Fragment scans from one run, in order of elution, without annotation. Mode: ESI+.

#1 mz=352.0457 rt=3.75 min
Moderate [10 to 50%]: 115.053	124.863	126.911	133.053	161.064	174.093	213.144	231.168	235.110	250.928	267.066	300.144	326.245. Major [over 50%]: 131.090	148.074	160.074	189.102	217.126.

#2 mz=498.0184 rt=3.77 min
Moderate [10 to 50%]: 179.044	199.108	200.083	230.044	243.083	270.112	281.004	290.098	292.115	314.179	332.969	455.163. Major [over 50%]: 139.060	155.015	159.012	226.087	245.106	274.126.

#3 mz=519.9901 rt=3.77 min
Moderate [10 to 50%]: 156.029	166.050	232.847	241.064	247.929	307.934	337.100	344.984	354.048	387.130	404.153	425.798	430.162	431.166	475.065. Major [over 50%]: 155.019	281.879	405.154.

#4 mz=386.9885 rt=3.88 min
Minor [up to 10%]: 154.952	167.902	184.153	209.995	210.994	217.995. Moderate [10 to 50%]: 116.040	121.104	134.048	139.023	155.940	156.019	158.929	164.987	246.087	323.927. Major [over 50%]: 155.016	226.087.

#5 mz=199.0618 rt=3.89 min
Moderate [10 to 50%]: 120.962	134.944	152.949	156.960	174.971. Major [over 50%]: 138.950.

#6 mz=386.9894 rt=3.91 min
Moderate [10 to 50%]: 108.056	134.045	139.023	140.918	156.019	157.013	157.033	157.907	160.998	182.039	182.923	227.095	231.950	242.872	283.141	363.017. Major [over 50%]: 155.015	226.088.

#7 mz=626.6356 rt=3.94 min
Major [over 50%]: 102.065	194.010	196.842	213.124	226.948	305.835	346.816	346.994	414.846	426.961	453.170	469.844	476.937	499.807	523.280	542.166	598.310	617.343.

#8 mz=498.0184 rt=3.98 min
Minor [up to 10%]: 112.049	130.086	135.007	144.851	155.081	156.018	204.892	209.094	211.781	227.095	244.808	307.791. Moderate [10 to 50%]: 112.076	226.090	228.082	245.112	246.119. Major [over 50%]: 155.016.

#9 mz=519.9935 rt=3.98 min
Minor [up to 10%]: 177.100	206.940	226.109	267.099	268.124	337.093	406.152	475.174. Moderate [10 to 50%]: 155.017	254.926	335.177	376.716	387.134	430.174	431.184	459.189	494.588. Major [over 50%]: 405.145.

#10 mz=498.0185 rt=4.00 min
Minor [up to 10%]: 112.026	113.077	123.019	146.106	152.915	184.056	210.079	227.099	228.083	228.111	365.155. Moderate [10 to 50%]: 156.017	157.016	245.113	246.117. Major [over 50%]: 112.077	155.017	226.090.

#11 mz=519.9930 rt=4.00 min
Moderate [10 to 50%]: 203.814	232.110	239.078	267.125	272.907	332.341	380.100	386.140	387.128	404.167	406.148	420.125	430.176	432.176	473.904	502.166. Major [over 50%]: 267.099	405.143.

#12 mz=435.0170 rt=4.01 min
Major [over 50%]: 132.038	174.958	177.057	185.116	269.129	311.940	322.006	331.163	334.380	350.194	378.867	394.280	402.116	428.855.

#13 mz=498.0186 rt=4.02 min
Moderate [10 to 50%]: 106.878	113.072	126.058	128.075	130.092	139.024	156.015	245.117	263.074	292.861	330.986	349.066	349.182	373.201	377.241. Major [over 50%]: 112.076	155.017	226.090.

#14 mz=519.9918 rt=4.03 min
Moderate [10 to 50%]: 156.946	180.065	204.915	257.030	259.856	267.087	275.074	320.943	334.151	386.154	387.116	395.478	405.063	407.130	443.075	477.185. Major [over 50%]: 404.162	405.145.

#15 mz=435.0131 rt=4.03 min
Moderate [10 to 50%]: 181.063	338.000	358.911. Major [over 50%]: 177.054	238.875	247.059	269.952	281.018	292.902	322.060	328.099	334.875	367.864	420.133.

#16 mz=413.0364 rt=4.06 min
Moderate [10 to 50%]: 107.974	153.063	190.082	191.091	193.077	252.940	257.125	278.893	297.137	300.135	301.123	316.841	321.817	324.801	354.127	376.190. Major [over 50%]: 110.037	231.117.

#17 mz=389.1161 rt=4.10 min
Minor [up to 10%]: 254.862. Moderate [10 to 50%]: 141.034	141.950	247.904	297.230. Major [over 50%]: 107.969	127.969	128.891	130.049	133.133	157.018	183.115	215.923	220.885	278.874	284.882	313.855	328.265.

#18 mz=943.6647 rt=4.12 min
Moderate [10 to 50%]: 266.949	439.391	513.799	618.342	623.758	652.789	659.723	660.690	730.664	771.056	874.449. Major [over 50%]: 351.909	410.794	655.115	666.098	712.811	753.194	922.016.

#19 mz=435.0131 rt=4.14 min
Moderate [10 to 50%]: 124.992	159.916	162.078	176.943	178.059	179.001	211.086	215.095	260.102	313.213	317.046	359.857	375.206	378.115	379.851	397.110. Major [over 50%]: 177.063.

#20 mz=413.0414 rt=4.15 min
Moderate [10 to 50%]: 116.046	160.071	177.821	191.085	203.919	212.091	215.043	246.921	257.123	258.100	298.098	298.886	326.111	335.170	341.150. Major [over 50%]: 190.082	231.113	300.127.

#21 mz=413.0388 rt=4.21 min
Moderate [10 to 50%]: 106.967	153.069	158.082	162.086	175.042	191.085	192.093	216.856	232.129	255.113	257.119	298.123	301.137	301.894	362.050. Major [over 50%]: 190.087	231.110	300.134.

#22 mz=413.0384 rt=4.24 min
Moderate [10 to 50%]: 146.041	160.083	162.050	211.063	216.083	229.127	255.113	257.129	258.129	270.109	301.132	326.119	362.823	371.338. Major [over 50%]: 190.087	191.090	231.110	300.137.

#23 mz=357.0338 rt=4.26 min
Moderate [10 to 50%]: 101.955	130.894	143.074	170.091	173.083	185.082	200.067	205.243	216.114	240.950	285.093	285.140	286.122	292.858	312.136. Major [over 50%]: 215.118	241.097	284.137.

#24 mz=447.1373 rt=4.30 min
Moderate [10 to 50%]: 274.932	307.184. Major [over 50%]: 124.987	171.099	194.873	209.095	223.097	240.931	244.964	255.062	262.958	285.897	312.133	375.002	404.806	426.188	442.342.

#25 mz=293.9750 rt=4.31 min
Minor [up to 10%]: 168.968	176.014	288.146. Moderate [10 to 50%]: 118.980	144.025	165.021	177.076	190.071	207.900	207.975	219.078	220.078	229.080	234.939	247.084	249.080. Major [over 50%]: 191.087.

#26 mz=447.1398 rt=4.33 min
Moderate [10 to 50%]: 114.005	227.116	283.895	289.858. Major [over 50%]: 185.026	240.083	241.061	253.923	258.075	282.910	360.284	365.098	369.132	375.461	390.979	445.277.

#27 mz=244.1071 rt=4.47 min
Moderate [10 to 50%]: 100.079	114.093	128.957	134.940	139.147	165.986	174.919	193.063	193.899	216.025	216.049. Major [over 50%]: 107.086	216.936.

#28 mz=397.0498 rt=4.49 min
Minor [up to 10%]: 159.068	178.884	198.062	199.090	213.072	213.100	216.130	226.064	240.129	286.146	343.957. Moderate [10 to 50%]: 174.090	215.117	241.099	241.133	285.143	312.133. Major [over 50%]: 284.139.

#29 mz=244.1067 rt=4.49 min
Minor [up to 10%]: 119.947	200.816. Moderate [10 to 50%]: 105.075	180.164	231.050. Major [over 50%]: 111.112	112.956	124.117	139.110	142.126.

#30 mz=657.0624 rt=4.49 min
Moderate [10 to 50%]: 150.884	156.985	193.977	223.129	230.917	261.110	263.119	315.132	324.142	329.738	420.170	421.178	431.125	464.686	470.859	511.906	541.229. Major [over 50%]: 419.168.

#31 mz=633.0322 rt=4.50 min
Moderate [10 to 50%]: 96.957	125.061	135.078	177.094	189.131	195.112	206.108	225.099	236.121	236.167	282.155	301.144	313.136	318.072	318.860	602.172. Major [over 50%]: 419.169	420.169.

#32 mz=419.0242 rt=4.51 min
Moderate [10 to 50%]: 199.934	205.075	219.210	227.206	243.123	244.108	270.089	276.989	278.129	295.021	312.136	313.065	317.075	335.141	350.145	412.329. Major [over 50%]: 222.075	404.140.

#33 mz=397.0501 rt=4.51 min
Minor [up to 10%]: 160.079	175.094	198.090	199.087	200.096	214.107	216.120	241.134	242.100	243.110. Moderate [10 to 50%]: 174.092	213.098	215.117	241.096	269.092	285.144	312.135. Major [over 50%]: 284.139.

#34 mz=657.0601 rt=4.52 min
Moderate [10 to 50%]: 94.976	122.068	127.998	138.887	164.918	251.732	262.108	263.167	269.067	293.945	349.178	419.831	420.171	525.044	532.660	589.106. Major [over 50%]: 261.108	419.167.

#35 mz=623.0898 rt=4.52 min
Moderate [10 to 50%]: 124.896	150.027	202.107	214.921	228.127	257.107	319.041	418.710	420.176	437.966	442.832	453.157	472.181	475.296	563.115	583.722. Major [over 50%]: 419.169	621.385.

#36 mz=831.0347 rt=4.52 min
Moderate [10 to 50%]: 119.959	158.967	169.948	238.881	288.930	334.856	337.122	342.166	385.969	419.165	420.166	439.217	490.864	517.148	532.871	713.041. Major [over 50%]: 435.139	436.143.

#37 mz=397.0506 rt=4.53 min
Minor [up to 10%]: 159.068	185.084	198.090	199.088	200.097	214.107	216.120	241.133	242.100	243.112	269.092	312.135. Moderate [10 to 50%]: 174.091	213.101	215.118	241.098	285.142. Major [over 50%]: 284.139.

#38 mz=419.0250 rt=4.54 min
Moderate [10 to 50%]: 134.055	177.060	208.081	260.925	270.080	275.097	290.041	292.061	296.082	312.319	321.142	356.039	359.035. Major [over 50%]: 137.103	174.089	230.059	243.116	404.154.

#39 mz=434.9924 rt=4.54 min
Moderate [10 to 50%]: 378.135	384.122. Major [over 50%]: 149.075	183.058	198.090	199.077	213.115	225.111	227.071	236.075	243.115	270.087	301.988	310.086	352.204	356.066	383.269	416.657.

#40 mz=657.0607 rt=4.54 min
Minor [up to 10%]: 154.121	265.128	265.160. Moderate [10 to 50%]: 260.806	262.111	263.119	273.091	294.085	294.912	395.704	397.206	402.124	419.204	420.170	477.677	586.592. Major [over 50%]: 261.111	419.167.

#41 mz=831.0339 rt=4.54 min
Moderate [10 to 50%]: 225.804	243.937	404.866	421.186	422.180	433.090	436.155	437.132	438.166	486.359	499.238	507.230	587.277	610.848	619.992	739.336	793.339. Major [over 50%]: 435.141.

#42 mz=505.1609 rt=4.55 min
Moderate [10 to 50%]: 116.074	180.073	194.115	213.083	216.977	237.763	242.100	243.012	248.968	284.143	288.964	319.084	359.039	437.238	464.514	503.132. Major [over 50%]: 168.041	419.169.

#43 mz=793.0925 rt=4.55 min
Moderate [10 to 50%]: 130.997	139.928	174.096	214.093	229.884	236.078	237.790	243.111	313.140	340.130	393.162	397.178	398.187	420.184	642.256	718.595. Major [over 50%]: 284.142	312.134.

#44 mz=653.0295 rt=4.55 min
Moderate [10 to 50%]: 133.064	137.087	173.091	185.118	203.144	260.100	269.119	322.867	397.202	419.057	461.418	466.438	582.593	593.231. Major [over 50%]: 261.111	275.154	419.169	420.162.

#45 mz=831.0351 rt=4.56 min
Moderate [10 to 50%]: 133.087	345.883	386.674	420.190	421.170	425.289	426.871	437.126	438.168	454.132	598.062	787.917	793.093	814.586. Major [over 50%]: 419.164	435.141	435.151	436.149.

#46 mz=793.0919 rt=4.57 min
Moderate [10 to 50%]: 174.091	193.080	215.122	242.101	243.111	253.276	313.137	331.098	340.131	391.200	397.190	419.118	419.167	420.155	420.211	443.859. Major [over 50%]: 284.143	312.135.

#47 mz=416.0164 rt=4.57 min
Moderate [10 to 50%]: 174.172	177.060	185.067	241.067	250.096	285.278	330.121	331.058	397.202	404.139	410.142	413.243. Major [over 50%]: 207.774	228.808	236.080	243.111	284.140	324.228.

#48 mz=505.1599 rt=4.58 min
Moderate [10 to 50%]: 110.070	152.021	215.131	240.113	241.105	243.118	292.705	293.045	294.055	312.154	366.057	388.665	391.270	393.691	421.223	441.991	455.206. Major [over 50%]: 419.166.

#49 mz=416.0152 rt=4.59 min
Moderate [10 to 50%]: 104.939	142.934	168.029	186.085	199.083	214.988	236.074	242.097	274.105	292.069	312.141	363.351. Major [over 50%]: 215.121	243.114	244.989	270.088	284.142	404.142.

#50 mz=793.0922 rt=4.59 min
Minor [up to 10%]: 176.092	184.888	202.790	229.169	269.090	280.801	314.149	341.127	397.476	399.193	419.168. Moderate [10 to 50%]: 285.139	313.132	340.126	398.188. Major [over 50%]: 284.138	312.134	397.184.

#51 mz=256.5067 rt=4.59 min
Moderate [10 to 50%]: 135.078	155.081	171.071. Major [over 50%]: 121.993	138.044	140.038	144.050	150.023	150.987	160.079	168.045	172.077	186.068	219.075	221.056	229.067	236.086	248.073.

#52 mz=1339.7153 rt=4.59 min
Moderate [10 to 50%]: 186.793	226.954	358.941	421.167	437.213	456.119	465.149	472.886	535.144	547.116	587.301	821.052	864.796	937.572	950.892	1287.509. Major [over 50%]: 419.172	420.175.

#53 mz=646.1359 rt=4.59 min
Moderate [10 to 50%]: 177.063	225.099	249.109	249.144	250.180	251.120	252.045	252.154	269.119	284.130	291.069	317.125	420.164	420.193	426.094	478.077	480.142. Major [over 50%]: 419.169.

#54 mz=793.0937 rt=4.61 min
Minor [up to 10%]: 167.889	200.105	217.095	224.106	244.124	269.090	308.927	371.784	395.281	399.191. Moderate [10 to 50%]: 174.090	285.142	313.137	340.128	397.185	398.190. Major [over 50%]: 284.139	312.133.

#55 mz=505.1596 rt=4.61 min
Moderate [10 to 50%]: 148.078	225.960	270.862	271.154	292.072	312.136	313.037	313.823	317.078	318.033	322.013	370.687	420.164	429.305	491.314	503.297. Major [over 50%]: 252.096	419.172.

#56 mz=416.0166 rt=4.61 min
Moderate [10 to 50%]: 107.082	119.085	132.060	174.095	177.066	236.085	285.148	312.133	316.112	342.070	362.112	379.239	405.151	408.654. Major [over 50%]: 243.110	270.083	271.088	284.143.

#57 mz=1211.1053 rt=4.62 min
Minor [up to 10%]: 283.168	289.150	335.976	384.283	397.936	405.339	437.142	510.143	584.825	695.265	863.924	892.928	1110.527. Moderate [10 to 50%]: 418.389	420.175	421.171	437.192. Major [over 50%]: 419.168.

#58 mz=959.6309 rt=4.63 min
Moderate [10 to 50%]: 311.160	355.056	415.212	420.962	454.973	457.894	463.066	493.752	499.175	565.148	575.868	577.842	662.237	696.703	762.757	763.087. Major [over 50%]: 419.176	420.163.

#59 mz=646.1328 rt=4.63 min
Minor [up to 10%]: 248.155	249.043	265.096	312.946	371.868	399.900	416.803	421.187. Moderate [10 to 50%]: 158.962	177.097	179.110	250.177	298.079	306.048	363.154	419.094	420.176. Major [over 50%]: 419.168.

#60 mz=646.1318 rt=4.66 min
Moderate [10 to 50%]: 133.085	138.016	209.056	249.159	250.162	250.175	300.016	402.032	404.150	406.831	410.884	415.264	420.168	451.507	520.094	616.241	644.245. Major [over 50%]: 419.167.

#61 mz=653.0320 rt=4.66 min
Moderate [10 to 50%]: 97.965	143.086	157.025	159.080	161.106	197.091	235.159	293.149	375.153. Major [over 50%]: 145.100	172.111	181.157	241.122	351.159	400.453	533.210	534.211	593.246.

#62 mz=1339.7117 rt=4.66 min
Moderate [10 to 50%]: 180.023	311.160	425.314	544.805	629.664	672.087	814.228	832.629	904.060	943.975	1015.588	1081.215	1293.186. Major [over 50%]: 332.889	419.172	420.168	473.882	748.712.

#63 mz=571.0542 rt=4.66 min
Moderate [10 to 50%]: 146.080	159.970	192.102	195.116	200.109	218.110	254.938	280.161	283.161	293.144. Major [over 50%]: 105.034	149.099	157.099	171.118	191.077	219.116	247.140	329.172.

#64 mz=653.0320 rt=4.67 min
Moderate [10 to 50%]: 144.090	169.103	181.098	197.134	211.113	267.141	311.166	312.169	329.164	351.163	411.176	473.191. Major [over 50%]: 105.035	225.132	265.160	533.218	534.218	593.236.

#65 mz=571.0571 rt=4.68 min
Moderate [10 to 50%]: 143.084	156.088	185.092	191.103	207.117	213.122	247.143	255.135. Major [over 50%]: 105.031	189.088	195.116	215.144	223.108	236.115	253.161	283.167	293.150	329.173.

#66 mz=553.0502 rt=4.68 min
Moderate [10 to 50%]: 105.036	157.099	186.103	196.117	207.112	227.108	245.107	253.125	257.149	283.164	329.172	419.175. Major [over 50%]: 195.118	199.108	209.133	215.143	239.147	311.164.

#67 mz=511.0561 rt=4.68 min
Moderate [10 to 50%]: 123.083	125.096	144.092	157.103	159.086	162.837	170.114	179.090	183.120	186.103	199.107	215.112	221.145	225.096	239.135	257.160	275.137. Major [over 50%]: 105.034.

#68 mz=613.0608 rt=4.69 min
Moderate [10 to 50%]: 105.034	129.071	163.073	225.096. Major [over 50%]: 105.068	121.070	157.102	159.117	182.102	191.080	197.094	197.131	209.130	215.100	237.166	249.132	301.182	347.184.

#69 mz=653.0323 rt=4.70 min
Moderate [10 to 50%]: 105.033	129.072	155.085	171.116	179.089	183.115	192.093	197.132	199.110	207.118	211.112	227.109	265.160	411.178	534.222	593.233	594.247. Major [over 50%]: 533.215.

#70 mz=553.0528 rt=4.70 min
Moderate [10 to 50%]: 170.107	171.081	178.073	180.089	186.102	207.114. Major [over 50%]: 105.034	171.116	181.101	195.114	199.114	209.130	213.090	213.126	227.107	239.139	283.170	311.167.

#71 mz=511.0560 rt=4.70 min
Moderate [10 to 50%]: 117.074	133.101	135.078	137.096	141.069	149.059	158.099	163.077	165.075	171.118	173.089	195.111	226.129	247.144	299.155	301.174	311.162. Major [over 50%]: 105.033.

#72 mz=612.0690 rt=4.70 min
Moderate [10 to 50%]: 121.069	131.086	157.099	173.093	181.106	195.117	197.098	237.163	239.145	253.150	275.143	329.180. Major [over 50%]: 105.035	179.085	185.129	208.122	293.150	311.162.

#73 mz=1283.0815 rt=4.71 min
Minor [up to 10%]: 149.057	167.084	169.095	171.120	207.121	294.155	655.277	656.250. Moderate [10 to 50%]: 225.123	271.128	411.177	473.190	534.218	593.232	594.232	654.261. Major [over 50%]: 533.213	653.252.

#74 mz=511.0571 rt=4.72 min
Moderate [10 to 50%]: 105.069	106.038	137.094	145.064	145.099	149.098	153.065	161.097	181.098	183.117	185.095	194.113	195.113	197.139	207.116	269.153	347.188. Major [over 50%]: 105.036.

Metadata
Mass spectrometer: maXis
Preparation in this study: Compounds diluted from 10 mM DMSO stock to 10 µM in methanol; Kinetex C18 column, 7 min water-acetonitrile gradient with 0.1% formic acid; maXis qTOF, positive ESI, data-dependent MS/MS.
Material: natural product library compound MLS000697746
Run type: standard
Method: Bruker maXis qTOF, positive ESI, C18 reversed phase LC-MS/MS
Study: NIH Natural Products Library
Repository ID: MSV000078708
